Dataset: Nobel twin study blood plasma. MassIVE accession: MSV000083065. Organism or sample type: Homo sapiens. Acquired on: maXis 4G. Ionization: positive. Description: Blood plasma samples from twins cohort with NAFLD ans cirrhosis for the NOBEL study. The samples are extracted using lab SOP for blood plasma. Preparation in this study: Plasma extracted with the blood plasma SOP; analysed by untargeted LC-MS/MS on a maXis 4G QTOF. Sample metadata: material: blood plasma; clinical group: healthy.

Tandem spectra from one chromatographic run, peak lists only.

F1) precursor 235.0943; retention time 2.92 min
ms2:
  - [235.0943, 100]
  - [217.9910, 16]
  - [149.0053, 11]
  - [153.9372, 11]
  - [191.9470, 11]
  - [221.9550, 11]
  - [174.9740, 10]
  - [177.9964, 10]
  - [83.0091, 10]
  - [157.0532, 9]

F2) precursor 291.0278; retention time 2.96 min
ms2:
  - [291.0290, 100]
  - [253.1907, 24]
  - [192.9968, 16]
  - [142.0786, 15]
  - [216.1165, 15]
  - [184.1740, 14]
  - [206.9748, 14]
  - [121.0131, 13]
  - [145.0464, 12]
  - [88.0474, 12]

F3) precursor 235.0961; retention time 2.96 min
ms2:
  - [134.0964, 100]
  - [151.0622, 50]
  - [114.9615, 34]
  - [213.9222, 33]
  - [86.0054, 27]
  - [134.9895, 26]
  - [104.9868, 25]
  - [149.0430, 25]
  - [192.9455, 23]
  - [219.1136, 23]

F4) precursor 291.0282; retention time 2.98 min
ms2:
  - [291.0240, 100]
  - [149.9371, 11]
  - [283.0605, 10]
  - [182.1057, 8]
  - [141.0898, 8]
  - [86.0985, 7]
  - [227.9518, 7]
  - [211.0666, 7]
  - [259.1510, 7]
  - [128.1089, 7]

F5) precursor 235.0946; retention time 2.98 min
ms2:
  - [235.0952, 100]
  - [134.0956, 24]
  - [117.9729, 20]
  - [193.0074, 20]
  - [173.0776, 17]
  - [228.9417, 17]
  - [155.0726, 16]
  - [105.0367, 15]
  - [132.0793, 15]
  - [151.0534, 15]

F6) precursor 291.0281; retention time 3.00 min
ms2:
  - [291.0292, 100]
  - [243.1488, 23]
  - [81.0692, 18]
  - [271.1031, 17]
  - [219.0631, 17]
  - [230.1833, 16]
  - [239.1649, 16]
  - [103.0981, 16]
  - [123.1256, 16]
  - [184.1314, 16]

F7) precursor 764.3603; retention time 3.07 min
ms2:
  - [764.3647, 100]
  - [502.2275, 27]
  - [171.0793, 24]
  - [761.8949, 18]
  - [318.1471, 18]
  - [718.4080, 17]
  - [714.5374, 16]
  - [474.2478, 16]
  - [263.1348, 15]
  - [678.7614, 14]

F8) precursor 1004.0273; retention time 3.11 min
ms2:
  - [943.9919, 100]
  - [945.0094, 26]
  - [444.2489, 11]
  - [626.5728, 11]
  - [844.9452, 11]
  - [819.8725, 11]
  - [330.7712, 11]
  - [399.1303, 10]
  - [493.2360, 10]
  - [835.6788, 10]

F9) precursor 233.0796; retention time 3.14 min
ms2:
  - [233.0815, 100]
  - [221.0945, 11]
  - [181.0368, 9]
  - [160.0380, 8]
  - [214.9964, 8]
  - [100.9329, 8]
  - [182.0244, 7]
  - [199.1405, 7]
  - [164.0293, 7]
  - [143.9956, 6]

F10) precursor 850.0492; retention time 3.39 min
ms2:
  - [808.0021, 100]
  - [655.9954, 12]
  - [676.9891, 12]
  - [809.0406, 10]
  - [384.8369, 10]
  - [442.0040, 9]
  - [552.0265, 9]
  - [569.2156, 9]
  - [356.1538, 9]
  - [470.9576, 9]

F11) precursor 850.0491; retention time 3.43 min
ms2:
  - [807.9984, 100]
  - [809.0042, 15]
  - [246.9190, 11]
  - [850.0402, 11]
  - [245.9413, 9]
  - [639.1285, 8]
  - [175.1172, 8]
  - [738.1007, 8]
  - [764.3236, 7]
  - [595.1338, 7]

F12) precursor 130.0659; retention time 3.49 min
ms2:
  - [130.0670, 100]
  - [86.0961, 14]
  - [119.0203, 9]
  - [85.0386, 6]
  - [88.9517, 5]

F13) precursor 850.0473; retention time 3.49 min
ms2:
  - [807.9984, 100]
  - [809.0076, 52]
  - [247.9253, 23]
  - [563.9585, 22]
  - [246.9289, 20]
  - [850.0544, 20]
  - [323.9738, 18]
  - [245.9408, 17]
  - [516.6853, 17]
  - [357.1564, 17]

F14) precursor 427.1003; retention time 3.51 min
ms2:
  - [251.0721, 100]
  - [255.1172, 31]
  - [199.0255, 26]
  - [122.0230, 24]
  - [425.2464, 23]
  - [235.1233, 21]
  - [145.0137, 19]
  - [239.9191, 18]
  - [336.3025, 18]
  - [348.1292, 18]

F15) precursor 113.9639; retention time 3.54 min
ms2:
  - [113.9634, 100]
  - [101.0128, 23]
  - [108.0119, 20]
  - [91.0006, 14]
  - [87.0058, 14]
  - [90.0248, 13]
  - [90.0023, 12]
  - [95.9980, 12]
  - [112.0480, 11]
  - [103.0166, 11]

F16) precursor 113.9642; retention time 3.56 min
ms2:
  - [113.9645, 100]
  - [111.9671, 21]
  - [90.9544, 15]

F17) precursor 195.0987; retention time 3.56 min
ms2:
  - [195.0990, 100]
  - [170.0429, 20]
  - [190.9899, 20]
  - [129.9606, 16]
  - [121.1023, 15]
  - [166.0166, 14]
  - [188.9720, 14]
  - [80.9477, 13]
  - [143.9759, 13]
  - [153.9583, 13]

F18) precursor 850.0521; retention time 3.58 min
ms2:
  - [807.9997, 100]
  - [850.0452, 24]
  - [175.9945, 16]
  - [809.0057, 14]
  - [409.9868, 14]
  - [104.1076, 13]
  - [173.0101, 13]
  - [356.9585, 11]
  - [414.1520, 11]
  - [564.0007, 11]

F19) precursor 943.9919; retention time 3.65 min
ms2:
  - [943.9860, 100]
  - [438.9109, 11]
  - [128.1123, 11]
  - [647.3758, 10]
  - [207.0959, 10]
  - [826.6467, 8]
  - [237.1154, 7]
  - [372.1426, 7]
  - [201.1214, 7]
  - [467.2363, 7]

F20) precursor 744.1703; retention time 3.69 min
ms2:
  - [744.1745, 100]
  - [421.0523, 28]
  - [610.1357, 22]
  - [313.0390, 20]
  - [727.1492, 20]
  - [188.0690, 20]
  - [607.1215, 19]
  - [263.1075, 17]
  - [423.0440, 17]
  - [275.0615, 16]

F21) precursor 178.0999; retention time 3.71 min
ms2:
  - [178.1007, 100]
  - [161.0595, 31]
  - [83.0863, 23]
  - [118.0443, 20]
  - [118.9434, 14]
  - [150.0950, 13]
  - [123.0807, 12]
  - [169.0018, 5]

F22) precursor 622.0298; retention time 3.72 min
ms2:
  - [622.0287, 100]
  - [540.0083, 12]
  - [227.9290, 8]
  - [477.9828, 8]
  - [243.9401, 7]
  - [287.9483, 7]
  - [247.9316, 5]
  - [411.9802, 5]
  - [185.0784, 5]
  - [245.9349, 4]

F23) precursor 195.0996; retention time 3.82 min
ms2:
  - [195.1004, 100]
  - [135.0394, 20]
  - [133.0303, 19]
  - [99.9857, 18]
  - [162.0863, 17]
  - [177.1345, 16]
  - [139.0583, 16]
  - [153.0621, 16]
  - [123.0473, 15]
  - [152.9564, 14]

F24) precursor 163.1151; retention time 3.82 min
ms2:
  - [163.1119, 100]
  - [145.1004, 35]
  - [79.0235, 35]
  - [84.9591, 33]
  - [137.0550, 28]
  - [139.9873, 23]
  - [139.0368, 21]
  - [122.0577, 20]
  - [116.9643, 20]
  - [128.9889, 18]

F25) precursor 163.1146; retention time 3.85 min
ms2:
  - [163.1168, 100]
  - [127.0957, 25]
  - [139.0359, 22]
  - [95.0111, 19]
  - [161.0383, 17]
  - [81.0720, 16]
  - [160.0728, 16]
  - [105.0509, 12]
  - [134.9863, 12]
  - [139.9808, 12]

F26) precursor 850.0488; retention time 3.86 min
ms2:
  - [808.0022, 100]
  - [850.0541, 36]
  - [808.9959, 24]
  - [432.9698, 15]
  - [104.1044, 14]
  - [359.9438, 14]
  - [744.1693, 13]
  - [543.9634, 11]
  - [675.9888, 10]
  - [436.9510, 9]

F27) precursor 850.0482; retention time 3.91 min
ms2:
  - [808.0004, 100]
  - [810.0036, 12]
  - [126.0247, 11]
  - [310.1609, 11]
  - [675.9714, 11]
  - [234.8985, 11]
  - [563.9907, 11]
  - [159.0613, 11]
  - [319.9360, 10]
  - [401.0434, 10]

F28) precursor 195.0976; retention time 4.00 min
ms2:
  - [135.0433, 100]
  - [177.1269, 81]
  - [124.0242, 79]
  - [154.9901, 75]
  - [134.9987, 73]
  - [121.0660, 67]
  - [113.9433, 58]
  - [150.0938, 58]
  - [139.0534, 50]

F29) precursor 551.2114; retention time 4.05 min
ms2:
  - [551.2087, 100]
  - [375.1856, 86]
  - [526.9948, 48]
  - [184.0733, 29]
  - [376.1925, 22]
  - [454.2955, 20]
  - [507.4995, 18]
  - [527.4885, 17]
  - [115.9574, 14]
  - [536.7489, 14]

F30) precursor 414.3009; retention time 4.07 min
ms2:
  - [414.3037, 100]
  - [339.2653, 34]
  - [199.1310, 17]
  - [238.1502, 17]
  - [159.1153, 14]
  - [279.2173, 12]
  - [412.1707, 12]
  - [156.1336, 11]
  - [158.0855, 11]
  - [207.0420, 11]

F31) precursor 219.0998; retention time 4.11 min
ms2:
  - [219.1012, 100]
  - [115.9839, 17]
  - [152.9998, 15]
  - [143.0078, 14]
  - [206.1260, 14]
  - [106.9943, 13]
  - [197.9872, 13]
  - [184.0599, 13]
  - [193.1229, 13]
  - [149.0701, 12]

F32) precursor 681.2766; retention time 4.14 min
ms2:
  - [299.1422, 100]
  - [429.1653, 86]
  - [430.1725, 40]
  - [271.1482, 16]
  - [351.1370, 13]
  - [331.0333, 12]
  - [289.1404, 12]
  - [268.1143, 12]
  - [276.0406, 11]
  - [225.1041, 11]

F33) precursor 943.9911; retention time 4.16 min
ms2:
  - [943.9949, 100]
  - [410.9067, 11]
  - [892.9236, 8]
  - [372.2304, 7]
  - [727.2169, 6]
  - [602.2222, 6]
  - [387.9772, 5]
  - [576.1989, 5]
  - [880.1937, 5]
  - [312.9020, 5]

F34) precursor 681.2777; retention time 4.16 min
ms2:
  - [299.1396, 100]
  - [429.1714, 52]
  - [300.1400, 33]
  - [430.1818, 29]
  - [571.7784, 19]
  - [394.1574, 19]
  - [627.0733, 18]
  - [215.0626, 18]
  - [576.2794, 17]
  - [678.1852, 17]

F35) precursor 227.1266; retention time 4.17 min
ms2:
  - [227.1241, 100]
  - [184.9871, 18]
  - [138.9824, 13]
  - [186.1024, 13]
  - [166.9772, 13]
  - [204.0626, 12]
  - [84.9642, 12]
  - [113.0614, 12]
  - [186.9355, 11]
  - [187.1026, 11]

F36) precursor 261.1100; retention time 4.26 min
ms2:
  - [261.1132, 100]
  - [242.0861, 14]
  - [203.1006, 11]
  - [194.9881, 10]
  - [245.2217, 10]
  - [207.0575, 9]
  - [245.1837, 9]
  - [187.1169, 9]
  - [154.9822, 8]
  - [176.9733, 8]

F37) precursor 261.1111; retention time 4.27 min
ms2:
  - [261.1139, 100]
  - [229.1000, 15]
  - [249.1296, 14]
  - [176.9894, 14]
  - [182.9358, 13]
  - [202.9732, 13]
  - [143.0925, 13]
  - [223.0523, 12]
  - [237.9482, 12]
  - [245.1164, 11]

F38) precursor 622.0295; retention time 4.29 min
ms2:
  - [622.0307, 100]
  - [540.0109, 12]
  - [477.9887, 9]
  - [620.3406, 8]
  - [455.9939, 5]
  - [186.9611, 5]
  - [331.9468, 4]
  - [228.9694, 4]
  - [184.0736, 4]
  - [267.9376, 4]

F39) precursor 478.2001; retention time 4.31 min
ms2:
  - [478.1944, 100]
  - [273.1153, 33]
  - [476.1930, 31]
  - [377.1688, 30]
  - [404.2007, 24]
  - [107.0847, 24]
  - [451.2082, 24]
  - [405.1747, 23]
  - [244.1381, 22]
  - [450.1967, 21]

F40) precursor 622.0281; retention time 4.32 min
ms2:
  - [622.0322, 100]
  - [540.0046, 14]
  - [558.0181, 10]
  - [267.9441, 8]
  - [477.9864, 6]
  - [269.9386, 5]
  - [184.0766, 5]
  - [393.9768, 5]
  - [523.1796, 4]
  - [455.9795, 4]

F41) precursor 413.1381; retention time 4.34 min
ms2:
  - [142.9399, 100]
  - [413.1355, 16]
  - [144.9383, 15]
  - [271.2024, 8]
  - [214.1680, 8]
  - [175.1496, 7]
  - [182.1182, 7]
  - [213.1601, 7]
  - [319.1903, 7]
  - [335.1990, 7]

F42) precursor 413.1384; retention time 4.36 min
ms2:
  - [142.9391, 100]
  - [413.1402, 34]
  - [253.1946, 18]
  - [131.0843, 15]
  - [352.1699, 14]
  - [229.1973, 12]
  - [272.2198, 12]
  - [198.1417, 11]
  - [133.1040, 10]
  - [319.1917, 10]

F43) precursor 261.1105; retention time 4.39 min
ms2:
  - [261.1141, 100]
  - [193.0891, 9]
  - [191.0881, 7]
  - [203.1062, 6]
  - [259.1090, 6]
  - [245.1853, 5]
  - [136.9266, 5]
  - [179.0422, 5]
  - [219.1740, 5]
  - [82.9470, 5]

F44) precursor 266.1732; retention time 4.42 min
ms2:
  - [266.1707, 100]
  - [141.0957, 12]
  - [99.0793, 11]
  - [249.1053, 11]
  - [252.9707, 11]
  - [258.1119, 10]
  - [179.0407, 9]
  - [231.0894, 9]
  - [231.1705, 9]
  - [223.0668, 7]

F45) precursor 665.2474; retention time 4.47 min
ms2:
  - [315.1343, 100]
  - [333.1116, 70]
  - [188.0704, 39]
  - [315.0968, 26]
  - [334.1151, 24]
  - [316.1336, 23]
  - [646.1620, 21]
  - [228.9143, 16]
  - [128.0381, 12]
  - [171.0580, 12]

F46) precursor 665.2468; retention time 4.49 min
ms2:
  - [315.1366, 100]
  - [315.0930, 77]
  - [333.1109, 61]
  - [233.0915, 53]
  - [188.0723, 44]
  - [316.1341, 41]
  - [232.0863, 39]
  - [162.0512, 32]
  - [291.0909, 31]
  - [529.2037, 29]

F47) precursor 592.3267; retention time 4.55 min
ms2:
  - [184.0767, 100]
  - [592.3322, 61]
  - [104.1091, 38]
  - [590.3049, 29]
  - [504.5654, 17]
  - [239.0443, 15]
  - [578.1783, 15]
  - [537.1815, 13]
  - [589.2990, 13]
  - [284.9988, 13]

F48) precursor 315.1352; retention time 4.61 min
ms2:
  - [315.1377, 100]
  - [85.0291, 28]
  - [297.2299, 25]
  - [270.1145, 18]
  - [169.1224, 18]
  - [309.1516, 18]
  - [213.0762, 17]
  - [197.1096, 17]
  - [193.1013, 17]
  - [153.0934, 16]

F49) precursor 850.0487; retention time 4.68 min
ms2:
  - [808.0017, 100]
  - [428.0536, 14]
  - [467.1697, 13]
  - [451.9576, 11]
  - [809.0244, 11]
  - [847.7575, 10]
  - [850.0445, 10]
  - [652.2725, 10]
  - [775.2959, 10]
  - [706.8066, 10]

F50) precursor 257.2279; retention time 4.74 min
ms2:
  - [147.0715, 100]
  - [200.1803, 63]
  - [159.1216, 60]
  - [81.0714, 58]
  - [133.1014, 55]
  - [147.1139, 55]
  - [201.1425, 51]
  - [221.0237, 49]
  - [169.0833, 48]
  - [109.1030, 46]

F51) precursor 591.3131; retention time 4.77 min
ms2:
  - [591.3172, 100]
  - [184.0736, 40]
  - [217.0349, 22]
  - [415.2730, 20]
  - [373.2771, 19]
  - [110.0720, 17]
  - [574.3055, 17]
  - [405.0555, 16]
  - [124.9982, 15]
  - [408.6854, 14]

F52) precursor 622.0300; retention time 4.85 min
ms2:
  - [622.0295, 100]
  - [540.0088, 16]
  - [227.9262, 6]
  - [247.9304, 6]
  - [393.9784, 6]
  - [475.9927, 5]
  - [455.9890, 5]
  - [243.9399, 5]
  - [289.9427, 5]
  - [199.1488, 4]

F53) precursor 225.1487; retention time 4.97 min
ms2:
  - [225.1513, 100]
  - [210.1254, 12]
  - [149.0980, 10]
  - [185.9944, 6]
  - [155.9784, 5]
  - [111.0821, 5]
  - [195.1073, 5]
  - [86.1056, 5]
  - [168.0778, 4]
  - [178.1275, 4]

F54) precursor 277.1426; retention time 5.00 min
ms2:
  - [277.1434, 100]
  - [127.0108, 7]
  - [131.0116, 7]
  - [104.0968, 6]
  - [223.1933, 6]
  - [241.0403, 6]
  - [190.1054, 6]
  - [257.1560, 6]
  - [275.0856, 6]
  - [99.0828, 6]

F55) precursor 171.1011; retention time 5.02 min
ms2:
  - [171.0999, 100]
  - [148.1758, 20]
  - [126.0903, 19]
  - [135.0820, 19]
  - [154.9643, 19]
  - [155.1074, 19]
  - [85.0633, 16]
  - [124.9921, 16]
  - [129.0699, 16]
  - [146.9949, 15]

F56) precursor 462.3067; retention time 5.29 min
ms2:
  - [286.2765, 100]
  - [268.2651, 51]
  - [287.2774, 24]
  - [226.2540, 13]
  - [269.2654, 6]
  - [444.2961, 5]
  - [141.0192, 3]

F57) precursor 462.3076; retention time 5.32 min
ms2:
  - [286.2758, 100]
  - [268.2623, 69]
  - [269.2650, 23]
  - [287.2845, 18]
  - [226.2555, 18]
  - [405.2257, 10]
  - [446.2608, 7]
  - [177.1065, 7]
  - [228.9662, 7]
  - [428.2431, 5]

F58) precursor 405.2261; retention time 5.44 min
ms2:
  - [405.2250, 100]
  - [145.0695, 11]
  - [221.1177, 11]
  - [403.2567, 10]
  - [245.0829, 9]
  - [232.9936, 8]
  - [190.9493, 8]
  - [247.1244, 8]
  - [153.0529, 8]
  - [121.0591, 8]

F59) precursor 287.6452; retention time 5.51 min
ms2:
  - [104.1038, 100]
  - [279.1375, 60]
  - [240.1042, 49]
  - [183.0973, 39]
  - [249.1051, 39]
  - [125.0014, 34]
  - [184.0768, 34]
  - [245.1327, 31]
  - [112.9906, 31]
  - [161.0492, 27]

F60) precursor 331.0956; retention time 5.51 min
ms2:
  - [331.0944, 100]
  - [296.0723, 8]
  - [311.1841, 8]
  - [121.1042, 7]
  - [213.0154, 7]
  - [257.2361, 7]
  - [107.0881, 7]
  - [271.1228, 6]
  - [201.0539, 6]
  - [311.2267, 6]

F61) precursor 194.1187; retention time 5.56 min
ms2:
  - [194.1205, 100]
  - [149.1281, 19]
  - [170.9613, 16]
  - [171.0524, 16]
  - [122.1091, 14]
  - [152.9283, 12]
  - [138.0688, 11]
  - [157.0052, 10]
  - [178.0842, 10]
  - [175.1111, 9]

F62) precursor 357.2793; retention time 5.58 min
ms2:
  - [357.2764, 100]
  - [161.1326, 19]
  - [199.9691, 19]
  - [221.1567, 17]
  - [173.1343, 16]
  - [215.1805, 16]
  - [153.1469, 14]
  - [295.1793, 14]
  - [201.1553, 14]
  - [261.1479, 13]

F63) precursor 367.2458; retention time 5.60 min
ms2:
  - [367.2487, 100]
  - [181.0870, 15]
  - [365.2426, 12]
  - [158.9697, 7]
  - [322.9184, 7]
  - [193.0800, 6]
  - [343.1026, 6]
  - [115.0337, 6]
  - [223.0505, 6]
  - [267.9619, 5]

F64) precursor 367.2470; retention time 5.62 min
ms2:
  - [367.2455, 100]
  - [320.9571, 11]
  - [346.2381, 11]
  - [220.0412, 11]
  - [365.2226, 10]
  - [97.1048, 9]
  - [158.0773, 9]
  - [217.0837, 8]
  - [83.0491, 8]
  - [92.0563, 8]

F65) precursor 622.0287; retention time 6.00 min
ms2:
  - [622.0338, 100]
  - [540.0069, 23]
  - [331.9539, 14]
  - [558.0243, 10]
  - [333.9453, 7]
  - [413.9770, 7]
  - [184.0749, 6]
  - [247.9352, 6]
  - [243.9410, 5]
  - [590.3477, 5]

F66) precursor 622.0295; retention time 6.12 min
ms2:
  - [622.0315, 100]
  - [255.2103, 36]
  - [256.2138, 15]
  - [273.2202, 15]
  - [540.0090, 11]
  - [449.2544, 7]
  - [245.9373, 4]
  - [232.9229, 4]
  - [149.9494, 4]
  - [228.9101, 4]

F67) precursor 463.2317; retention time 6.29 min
ms2:
  - [287.2029, 100]
  - [191.1088, 66]
  - [184.0736, 45]
  - [205.1200, 42]
  - [217.1242, 30]
  - [288.2063, 27]
  - [141.0173, 16]
  - [192.1131, 14]
  - [179.1074, 12]
  - [149.0588, 11]

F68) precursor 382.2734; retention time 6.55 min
ms2:
  - [284.2995, 100]
  - [382.2770, 91]
  - [266.2891, 40]
  - [364.2676, 23]
  - [285.3105, 20]
  - [317.1747, 17]
  - [81.0694, 17]
  - [284.2420, 13]
  - [140.0118, 12]
  - [267.2854, 12]

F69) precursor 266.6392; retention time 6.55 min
ms2:
  - [240.0985, 100]
  - [184.0743, 80]
  - [140.0315, 34]
  - [124.9879, 33]
  - [104.1065, 25]
  - [133.9893, 24]
  - [181.0295, 24]
  - [250.1691, 22]
  - [118.9219, 19]
  - [180.9547, 19]

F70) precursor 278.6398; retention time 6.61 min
ms2:
  - [104.1108, 100]
  - [239.0947, 98]
  - [240.0978, 98]
  - [135.0441, 94]
  - [265.1340, 94]
  - [265.2779, 92]
  - [192.9533, 90]
  - [269.1497, 86]
  - [109.1002, 82]
  - [117.0713, 80]

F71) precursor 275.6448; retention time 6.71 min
ms2:
  - [255.9920, 100]
  - [240.0966, 92]
  - [196.9307, 81]
  - [86.0966, 78]
  - [104.1075, 75]
  - [116.9887, 57]
  - [228.0616, 53]
  - [139.0290, 50]
  - [118.9200, 48]
  - [192.9566, 44]

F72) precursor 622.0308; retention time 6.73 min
ms2:
  - [622.0278, 100]
  - [619.2911, 20]
  - [269.9369, 13]
  - [540.0101, 9]
  - [228.9125, 8]
  - [243.9415, 8]
  - [393.9721, 7]
  - [246.9193, 7]
  - [416.9735, 7]
  - [337.2726, 6]

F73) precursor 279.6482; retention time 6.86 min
ms2:
  - [184.0733, 100]
  - [240.1003, 80]
  - [125.0003, 64]
  - [86.0963, 50]
  - [181.0269, 29]
  - [104.1058, 26]
  - [162.9471, 22]
  - [136.9314, 22]
  - [112.9932, 20]
  - [180.9571, 19]

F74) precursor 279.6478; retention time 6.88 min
ms2:
  - [240.0991, 100]
  - [184.0736, 75]
  - [125.0004, 48]
  - [86.0966, 22]
  - [166.0653, 17]
  - [136.9301, 14]
  - [181.0254, 12]
  - [180.9594, 11]
  - [104.1102, 11]
  - [241.1026, 10]

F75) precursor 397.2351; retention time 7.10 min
ms2:
  - [397.2364, 100]
  - [85.0288, 28]
  - [395.2245, 16]
  - [184.0740, 10]
  - [267.1281, 9]
  - [175.1057, 7]
  - [351.6629, 7]
  - [266.8945, 5]
  - [154.1289, 5]
  - [240.0283, 5]

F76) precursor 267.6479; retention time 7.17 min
ms2:
  - [184.0750, 100]
  - [240.1006, 40]
  - [95.0906, 27]
  - [207.1355, 24]
  - [139.0580, 21]
  - [169.0416, 21]
  - [180.9632, 21]
  - [217.0780, 21]
  - [131.0015, 18]
  - [238.1129, 18]

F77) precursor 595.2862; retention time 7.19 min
ms2:
  - [595.2853, 100]
  - [313.2722, 43]
  - [415.2272, 33]
  - [283.0226, 18]
  - [176.9922, 17]
  - [416.2314, 15]
  - [433.2427, 14]
  - [265.0045, 14]
  - [561.2867, 13]
  - [286.1578, 12]

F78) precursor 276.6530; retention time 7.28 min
ms2:
  - [192.9600, 100]
  - [180.9558, 97]
  - [268.1533, 73]
  - [184.0752, 62]
  - [186.0923, 57]
  - [104.1048, 51]
  - [119.0884, 49]
  - [183.7988, 46]
  - [169.1606, 45]
  - [239.2387, 42]

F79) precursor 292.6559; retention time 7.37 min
ms2:
  - [104.1079, 100]
  - [184.0748, 89]
  - [240.1028, 55]
  - [136.9293, 44]
  - [172.9530, 30]
  - [154.9424, 27]
  - [162.9449, 27]
  - [118.9196, 27]
  - [263.1167, 25]
  - [158.0445, 22]

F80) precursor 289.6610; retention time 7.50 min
ms2:
  - [240.1002, 100]
  - [256.0136, 55]
  - [184.0739, 54]
  - [167.0403, 44]
  - [214.9359, 41]
  - [237.9917, 40]
  - [252.9559, 38]
  - [276.0478, 37]
  - [118.9202, 32]
  - [123.1210, 32]

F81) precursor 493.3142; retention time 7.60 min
ms2:
  - [493.3145, 100]
  - [184.0746, 60]
  - [104.1070, 13]
  - [478.3244, 5]
  - [185.0775, 4]
  - [124.9990, 3]
  - [313.2731, 3]
  - [166.0635, 3]
  - [105.1162, 3]
  - [171.0628, 2]

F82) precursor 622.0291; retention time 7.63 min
ms2:
  - [622.0307, 100]
  - [321.2364, 11]
  - [104.1067, 7]
  - [267.9395, 7]
  - [393.9720, 7]
  - [618.3448, 5]
  - [333.9507, 5]
  - [353.9547, 5]
  - [560.2860, 5]
  - [462.7971, 5]

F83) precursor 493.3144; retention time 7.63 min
ms2:
  - [184.0749, 100]
  - [493.3122, 57]
  - [104.1070, 21]
  - [125.0011, 18]
  - [86.0952, 12]
  - [250.1882, 6]
  - [478.3214, 5]
  - [185.0769, 5]
  - [479.3057, 4]
  - [105.1035, 4]

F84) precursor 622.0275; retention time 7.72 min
ms2:
  - [622.0269, 100]
  - [540.0074, 19]
  - [227.9252, 9]
  - [184.0727, 8]
  - [351.9586, 7]
  - [477.9930, 7]
  - [455.9898, 7]
  - [413.9763, 7]
  - [341.2072, 6]
  - [228.9095, 5]

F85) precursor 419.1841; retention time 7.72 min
ms2:
  - [419.1846, 100]
  - [417.2549, 13]
  - [155.0158, 11]
  - [306.1682, 9]
  - [119.0892, 7]
  - [263.2404, 7]
  - [305.6701, 6]
  - [407.7697, 6]
  - [282.6879, 5]
  - [371.2421, 5]

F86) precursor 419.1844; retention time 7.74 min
ms2:
  - [419.1874, 100]
  - [417.2829, 35]
  - [125.0027, 27]
  - [135.1184, 24]
  - [245.2320, 23]
  - [214.1187, 19]
  - [312.0754, 19]
  - [286.9320, 17]
  - [274.1638, 16]
  - [144.9934, 15]

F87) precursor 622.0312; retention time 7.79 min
ms2:
  - [622.0264, 100]
  - [540.0052, 14]
  - [351.9610, 7]
  - [373.2366, 7]
  - [477.9901, 7]
  - [212.9173, 6]
  - [285.9565, 6]
  - [184.0748, 5]
  - [185.0231, 5]
  - [332.9434, 5]

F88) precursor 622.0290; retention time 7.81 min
ms2:
  - [622.0285, 100]
  - [349.2340, 14]
  - [540.0024, 14]
  - [104.1087, 13]
  - [311.9461, 9]
  - [393.9706, 9]
  - [301.1422, 8]
  - [343.2411, 7]
  - [267.9417, 6]
  - [345.2340, 6]

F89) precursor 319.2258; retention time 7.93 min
ms2:
  - [319.2245, 100]
  - [165.0855, 7]
  - [125.1351, 7]
  - [203.1431, 6]
  - [196.0054, 6]
  - [297.1661, 6]
  - [317.2129, 6]
  - [79.0553, 6]
  - [195.1359, 6]
  - [313.2088, 5]

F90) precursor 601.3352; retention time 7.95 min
ms2:
  - [341.3070, 100]
  - [184.0749, 53]
  - [598.3841, 50]
  - [599.3913, 35]
  - [104.1088, 16]
  - [342.3162, 16]
  - [86.0973, 9]
  - [125.0000, 7]
  - [343.3131, 7]
  - [285.2861, 7]

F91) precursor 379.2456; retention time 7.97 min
ms2:
  - [379.2502, 100]
  - [80.9473, 13]
  - [193.0785, 10]
  - [377.2314, 9]
  - [208.9449, 8]
  - [212.0352, 7]
  - [263.2029, 7]
  - [185.0021, 7]
  - [279.9012, 7]
  - [361.3236, 7]

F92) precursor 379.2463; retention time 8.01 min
ms2:
  - [379.2480, 100]
  - [377.1703, 16]
  - [291.1280, 14]
  - [119.0870, 12]
  - [209.0815, 12]
  - [252.1057, 11]
  - [262.1057, 11]
  - [331.2721, 11]
  - [217.0125, 10]
  - [337.1440, 10]

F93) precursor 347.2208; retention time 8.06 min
ms2:
  - [347.2207, 100]
  - [345.2299, 11]
  - [166.0876, 8]
  - [157.1114, 8]
  - [327.2288, 7]
  - [329.2641, 7]
  - [209.9906, 6]
  - [336.6688, 6]
  - [135.0031, 5]
  - [267.2685, 5]

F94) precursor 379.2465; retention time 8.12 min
ms2:
  - [379.2458, 100]
  - [341.2095, 11]
  - [377.0934, 8]
  - [244.8063, 7]
  - [211.1134, 6]
  - [113.0475, 6]
  - [377.2926, 5]
  - [161.1284, 5]
  - [205.1366, 5]
  - [114.9505, 5]

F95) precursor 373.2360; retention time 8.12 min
ms2:
  - [373.2370, 100]
  - [315.1958, 32]
  - [331.3032, 17]
  - [371.2685, 15]
  - [184.0736, 12]
  - [119.9918, 11]
  - [75.0271, 9]
  - [158.9955, 9]
  - [331.2190, 8]
  - [195.1157, 7]

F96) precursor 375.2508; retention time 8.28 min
ms2:
  - [375.2527, 100]
  - [373.2341, 47]
  - [313.2870, 15]
  - [331.3099, 14]
  - [132.0853, 11]
  - [253.2384, 10]
  - [161.0222, 10]
  - [215.1353, 10]
  - [273.1518, 10]
  - [333.1712, 10]

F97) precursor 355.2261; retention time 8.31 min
ms2:
  - [355.2267, 100]
  - [184.0727, 15]
  - [155.1059, 11]
  - [149.1345, 8]
  - [203.1468, 6]
  - [143.9498, 6]
  - [224.0598, 6]
  - [121.0936, 6]
  - [307.2427, 6]
  - [339.6980, 5]

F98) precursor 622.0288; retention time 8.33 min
ms2:
  - [622.0276, 100]
  - [283.0141, 16]
  - [540.0145, 15]
  - [323.2561, 15]
  - [267.9422, 9]
  - [493.2700, 9]
  - [619.4378, 9]
  - [351.9524, 9]
  - [309.9580, 8]
  - [167.9404, 8]

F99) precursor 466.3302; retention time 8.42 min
ms2:
  - [466.3351, 100]
  - [294.3184, 85]
  - [184.0736, 58]
  - [463.3404, 30]
  - [448.3472, 25]
  - [463.2382, 25]
  - [319.2329, 23]
  - [121.1040, 22]
  - [155.0125, 21]
  - [445.2335, 21]

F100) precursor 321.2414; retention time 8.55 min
ms2:
  - [321.2397, 100]
  - [319.2318, 28]
  - [319.1816, 12]
  - [189.0900, 11]
  - [269.8944, 9]
  - [306.1528, 9]
  - [111.1181, 8]
  - [209.1568, 7]
  - [215.0996, 7]
  - [137.1105, 7]

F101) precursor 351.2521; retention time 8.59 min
ms2:
  - [351.2471, 100]
  - [184.0761, 78]
  - [264.2696, 37]
  - [124.9982, 31]
  - [193.1193, 21]
  - [243.0927, 19]
  - [210.0965, 18]
  - [288.9717, 17]
  - [165.0830, 15]
  - [232.1415, 15]

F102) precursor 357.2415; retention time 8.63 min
ms2:
  - [357.2409, 100]
  - [355.2857, 23]
  - [229.1216, 6]
  - [202.1089, 6]
  - [149.0591, 5]
  - [327.2103, 5]
  - [229.0372, 5]
  - [292.8380, 5]
  - [340.2249, 5]
  - [141.0940, 5]

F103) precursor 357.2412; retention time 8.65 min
ms2:
  - [357.2389, 100]
  - [355.2830, 69]
  - [317.2623, 18]
  - [341.2380, 16]
  - [127.1102, 15]
  - [81.0696, 13]
  - [171.1066, 13]
  - [273.1856, 13]
  - [354.0050, 13]
  - [173.0656, 12]

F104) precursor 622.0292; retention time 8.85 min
ms2:
  - [622.0298, 100]
  - [584.4052, 11]
  - [184.0731, 11]
  - [619.4410, 10]
  - [391.9780, 9]
  - [540.0089, 8]
  - [225.9307, 8]
  - [302.0916, 8]
  - [596.4042, 7]
  - [143.0331, 7]

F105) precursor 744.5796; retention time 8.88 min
ms2:
  - [184.0744, 100]
  - [744.5832, 20]
  - [125.0027, 6]
  - [742.5668, 4]
  - [382.2489, 4]
  - [381.2427, 4]

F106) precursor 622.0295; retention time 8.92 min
ms2:
  - [622.0270, 100]
  - [184.0719, 12]
  - [267.9428, 12]
  - [435.7628, 8]
  - [413.9771, 8]
  - [155.1089, 8]
  - [540.0089, 7]
  - [133.1048, 7]
  - [325.9908, 7]
  - [210.9207, 6]

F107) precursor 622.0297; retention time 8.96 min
ms2:
  - [622.0322, 100]
  - [341.1871, 14]
  - [619.4434, 11]
  - [540.0057, 9]
  - [184.0745, 7]
  - [94.1099, 6]
  - [619.3807, 6]
  - [332.9323, 5]
  - [558.0059, 5]
  - [477.9858, 5]

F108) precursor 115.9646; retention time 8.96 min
ms2:
  - [115.9649, 100]
  - [104.6448, 8]
  - [82.8101, 5]

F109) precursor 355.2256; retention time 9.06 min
ms2:
  - [355.2285, 100]
  - [331.3053, 12]
  - [184.0708, 9]
  - [353.1837, 8]
  - [185.0741, 8]
  - [327.9523, 7]
  - [117.0705, 7]
  - [197.1374, 6]
  - [310.0334, 6]
  - [140.0117, 5]

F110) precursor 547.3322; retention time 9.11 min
ms2:
  - [375.1727, 100]
  - [487.2968, 73]
  - [263.0472, 52]
  - [431.2334, 34]
  - [319.1111, 32]
  - [488.3019, 24]
  - [376.1773, 24]
  - [432.2435, 12]
  - [509.2840, 11]
  - [184.0737, 7]

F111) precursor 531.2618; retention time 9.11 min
ms2:
  - [531.2635, 100]
  - [375.1738, 15]
  - [431.2340, 10]
  - [263.0461, 9]
  - [487.3076, 6]
  - [319.1089, 6]
  - [488.2991, 6]
  - [320.1145, 6]
  - [418.3596, 5]
  - [241.0214, 4]

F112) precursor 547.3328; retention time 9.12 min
ms2:
  - [375.1726, 100]
  - [487.2992, 98]
  - [263.0468, 49]
  - [319.1100, 47]
  - [431.2350, 39]
  - [488.3030, 35]
  - [509.2787, 20]
  - [376.1747, 20]
  - [184.0771, 18]
  - [432.2373, 11]

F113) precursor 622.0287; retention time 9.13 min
ms2:
  - [184.0734, 100]
  - [622.0286, 45]
  - [619.4796, 19]
  - [125.0005, 11]
  - [540.0031, 8]
  - [620.4857, 7]
  - [229.9249, 6]
  - [185.0766, 3]
  - [306.1726, 3]
  - [620.4260, 3]

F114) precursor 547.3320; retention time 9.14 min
ms2:
  - [375.1741, 100]
  - [487.2987, 89]
  - [263.0469, 58]
  - [319.1095, 48]
  - [431.2348, 40]
  - [488.3025, 32]
  - [184.0742, 20]
  - [376.1762, 13]
  - [509.2792, 13]
  - [432.2412, 13]

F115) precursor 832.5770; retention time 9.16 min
ms2:
  - [184.0745, 100]
  - [832.5806, 24]
  - [830.5614, 8]
  - [185.0749, 6]
  - [124.9996, 6]
  - [828.5525, 4]
  - [509.2766, 4]
  - [829.5496, 3]
  - [86.0966, 3]

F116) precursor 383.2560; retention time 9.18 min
ms2:
  - [383.2551, 100]
  - [381.2285, 11]
  - [339.1825, 6]
  - [360.1798, 5]
  - [348.2775, 5]
  - [166.0622, 5]
  - [236.2366, 5]
  - [260.1646, 5]
  - [326.2630, 5]
  - [346.2820, 4]

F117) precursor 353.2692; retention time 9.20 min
ms2:
  - [353.2682, 100]
  - [184.0752, 17]
  - [197.1086, 9]
  - [343.2797, 8]
  - [125.0012, 8]
  - [230.1465, 7]
  - [285.6906, 7]
  - [319.2672, 7]
  - [147.0863, 6]
  - [97.0957, 6]

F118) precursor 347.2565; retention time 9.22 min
ms2:
  - [347.2588, 100]
  - [331.3070, 5]
  - [112.0272, 5]
  - [109.1030, 4]
  - [328.7557, 4]
  - [231.1460, 4]
  - [254.7745, 4]
  - [95.0871, 3]
  - [273.1288, 3]
  - [154.0979, 3]
